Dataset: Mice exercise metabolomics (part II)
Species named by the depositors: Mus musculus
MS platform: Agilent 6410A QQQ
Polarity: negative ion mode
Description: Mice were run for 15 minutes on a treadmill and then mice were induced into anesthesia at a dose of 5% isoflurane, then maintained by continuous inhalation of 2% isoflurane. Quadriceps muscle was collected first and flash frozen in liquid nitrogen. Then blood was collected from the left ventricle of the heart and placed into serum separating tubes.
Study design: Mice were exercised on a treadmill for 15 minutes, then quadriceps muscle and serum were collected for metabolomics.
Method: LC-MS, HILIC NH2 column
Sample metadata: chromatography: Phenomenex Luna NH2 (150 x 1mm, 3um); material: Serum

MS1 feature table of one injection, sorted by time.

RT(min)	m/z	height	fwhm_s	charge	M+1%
12.99	209.075	1.4e3	55	-	-
13.01	165.042	1.4e3	13	-	-
13.01	217.106	1.4e3	32	-	-
13.01	274.886	1.2e3	10	-	-
13.01	434.298	1.2e3	19	-	-
13.04	176.932	1.9e3	18	-	-
13.06	253.029	1.8e3	19	-	-
13.06	254.966	1.2e3	33	-	-
13.07	199.176	1.4e3	89	-	-
13.07	288.922	1.3e3	8	-	-
13.11	275.118	1.6e3	12	-	-
13.11	261.137	1.3e3	23	-	-
13.12	224.925	1.4e3	99	-	-
13.12	231.092	1.3e3	34	-	-
13.14	417.079	1.5e3	40	-	-
13.16	196.911	1.9e3	30	-	-
13.17	209.077	1.7e3	39	-	-
13.17	241.224	1.5e3	30	-	-
13.19	177.046	2.1e3	21	-	-
13.19	130.999	1.2e3	21	-	-
13.21	361.191	1.3e3	27	-	-
13.22	195.040	1.8e3	57	-	-
13.22	461.288	1.4e3	71	-	-
13.24	285.054	2.0e3	77	-	-
13.24	253.028	1.9e3	11	-	-
13.24	217.108	1.2e3	21	-	-
13.26	271.101	1.5e3	15	-	-
13.27	447.275	1.9e3	40	-	-
13.31	247.061	2.3e3	49	-	-
13.37	165.040	1.3e3	12	-	-
13.39	195.039	1.7e3	9	-	-
13.41	245.112	1.3e3	6	-	-
13.42	259.125	1.4e3	12	-	-
13.42	459.304	1.2e3	15	-	-
13.44	126.909	1.2e3	6	-	-
13.46	473.290	1.7e3	67	-	-
13.46	165.043	1.6e3	4	-	-
13.46	136.993	1.3e3	18	-	-
13.49	253.028	1.9e3	29	-	-
13.51	195.042	1.4e3	11	-	-
